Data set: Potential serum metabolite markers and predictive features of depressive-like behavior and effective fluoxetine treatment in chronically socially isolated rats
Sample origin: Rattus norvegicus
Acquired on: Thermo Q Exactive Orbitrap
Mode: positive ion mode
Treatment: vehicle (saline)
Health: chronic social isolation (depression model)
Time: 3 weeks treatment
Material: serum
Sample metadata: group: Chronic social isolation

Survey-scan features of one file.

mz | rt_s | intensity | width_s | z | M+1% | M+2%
144.982 | 1091 | 7.7e5 | 46 | - | - | -
114.066 | 1091 | 4.1e5 | 26 | - | - | -
130.086 | 1091 | 4.0e5 | 364 | - | - | -
60.056 | 1091 | 3.3e5 | 50 | - | - | -
60.045 | 1091 | 2.5e5 | 40 | - | - | -
70.065 | 1091 | 1.5e5 | 232 | - | - | -
353.129 | 1091 | 8.1e4 | 17 | - | - | -
761.932 | 1091 | 5.9e4 | 13 | - | - | -
189.073 | 1091 | 5.6e4 | 129 | - | - | -
122.084 | 1091 | 4.2e4 | 192 | - | - | -
81.047 | 1091 | 3.9e4 | 92 | - | - | -
205.041 | 1091 | 2.1e4 | 212 | - | - | -
89.042 | 1091 | 1.8e4 | 56 | - | - | -
171.112 | 1091 | 1.6e4 | 50 | - | - | -
139.098 | 1094 | 3.8e5 | 17 | - | - | -
122.071 | 1094 | 4.1e4 | 20 | - | - | -
221.092 | 1094 | 2.3e4 | 423 | - | - | -
269.210 | 1094 | 1.9e4 | 142 | - | - | -
83.069 | 1097 | 6.8e4 | 17 | - | - | -
178.122 | 1097 | 4.9e4 | 759 | - | - | -
100.072 | 1097 | 3.5e4 | 122 | - | - | -
153.102 | 1097 | 1.8e4 | 172 | - | - | -
114.066 | 1101 | 3.9e5 | 10 | - | - | -
662.883 | 1101 | 1.9e4 | 17 | - | - | -
140.107 | 1107 | 2.8e4 | 433 | - | - | -
164.107 | 1107 | 2.0e4 | 86 | - | - | -
406.328 | 1107 | 1.6e4 | 92 | - | - | -
129.070 | 1107 | 1.6e4 | 69 | - | - | -
104.107 | 1111 | 1.6e6 | 20 | - | - | -
127.050 | 1111 | 2.6e4 | 447 | - | - | -
128.062 | 1111 | 2.6e4 | 175 | - | - | -
372.318 | 1111 | 1.7e4 | 17 | - | - | -
206.152 | 1114 | 1.5e6 | 20 | 2 | 19 | -
64.016 | 1114 | 9.3e5 | 238 | - | - | -
144.982 | 1114 | 7.4e5 | 26 | - | - | -
114.066 | 1114 | 4.0e5 | 59 | - | - | -
147.168 | 1114 | 1.1e5 | 192 | - | - | -
126.018 | 1114 | 4.5e4 | 208 | - | - | -
83.080 | 1114 | 3.8e4 | 53 | - | - | -
161.128 | 1114 | 3.4e4 | 20 | - | - | -
174.081 | 1114 | 2.3e4 | 467 | - | - | -
151.031 | 1114 | 2.2e4 | 427 | - | - | -
83.045 | 1114 | 2.0e4 | 83 | - | - | -
164.930 | 1114 | 2.0e4 | 86 | - | - | -
74.096 | 1117 | 1.5e6 | 20 | 1 | 7 | -
239.097 | 1117 | 4.5e4 | 328 | - | - | -
210.057 | 1117 | 3.0e4 | 351 | - | - | -
270.977 | 1117 | 2.8e4 | 139 | - | - | -
394.300 | 1117 | 2.0e4 | 129 | - | - | -
112.112 | 1120 | 9.2e4 | 212 | - | - | -
152.070 | 1120 | 6.0e4 | 561 | - | - | -
154.086 | 1120 | 2.7e4 | 261 | - | - | -
147.162 | 1120 | 2.2e4 | 126 | - | - | -
132.081 | 1120 | 2.1e4 | 261 | - | - | -
392.286 | 1120 | 1.8e4 | 83 | - | - | -
192.138 | 1120 | 1.6e4 | 50 | - | - | -
88.076 | 1124 | 1.0e6 | 129 | - | - | -
84.081 | 1124 | 9.1e5 | 40 | - | - | -
90.055 | 1124 | 7.1e5 | 79 | - | - | -
90.091 | 1124 | 7.0e5 | 556 | - | - | -
60.056 | 1124 | 3.4e5 | 238 | - | - | -
61.029 | 1124 | 2.1e5 | 79 | - | - | -
156.149 | 1124 | 2.0e5 | 17 | - | - | -
130.134 | 1124 | 2.0e5 | 13 | - | - | -
125.107 | 1124 | 1.2e5 | 828 | - | - | -
158.964 | 1124 | 9.2e4 | 139 | - | - | -
113.107 | 1124 | 5.4e4 | 26 | - | - | -
172.144 | 1124 | 4.3e4 | 26 | - | - | -
213.982 | 1124 | 2.0e4 | 86 | - | - | -
136.048 | 1124 | 1.6e4 | 63 | - | - | -
276.195 | 1124 | 1.6e4 | 76 | - | - | -
129.138 | 1127 | 2.4e5 | 235 | - | - | -
83.069 | 1127 | 6.4e4 | 53 | - | - | -
151.086 | 1127 | 2.5e4 | 450 | - | - | -
223.106 | 1127 | 2.3e4 | 116 | - | - | -
202.107 | 1127 | 2.1e4 | 221 | - | - | -
184.144 | 1127 | 2.0e4 | 185 | - | - | -
760.579 | 1127 | 1.7e4 | 26 | - | - | -
218.138 | 1127 | 1.7e4 | 66 | - | - | -
132.102 | 1130 | 8.9e5 | 26 | - | - | -
126.102 | 1130 | 7.2e5 | 17 | 1 | 6 | -
109.076 | 1130 | 1.8e5 | 17 | - | - | -
189.159 | 1130 | 5.3e4 | 17 | - | - | -
83.041 | 1130 | 3.4e4 | 66 | - | - | -
140.070 | 1130 | 2.5e4 | 265 | - | - | -
148.935 | 1130 | 1.9e4 | 132 | - | - | -
354.336 | 1130 | 1.7e4 | 50 | - | - | -
72.081 | 1134 | 1.0e6 | 30 | 1 | 5 | -
256.263 | 1134 | 1.8e4 | 109 | - | - | -
83.058 | 1140 | 3.1e5 | 36 | - | - | -
83.052 | 1140 | 6.4e4 | 16 | - | - | -
242.925 | 1140 | 2.4e4 | 102 | - | - | -
80.948 | 1144 | 7.1e4 | 155 | - | - | -
143.154 | 1144 | 3.5e4 | 13 | - | - | -
126.128 | 1144 | 3.2e4 | 36 | - | - | -
123.091 | 1144 | 3.0e4 | 23 | - | - | -
174.112 | 1144 | 2.4e4 | 106 | - | - | -
75.057 | 1144 | 1.8e4 | 178 | - | - | -
165.112 | 1144 | 1.7e4 | 40 | - | - | -
146.165 | 1147 | 1.4e6 | 126 | - | - | -
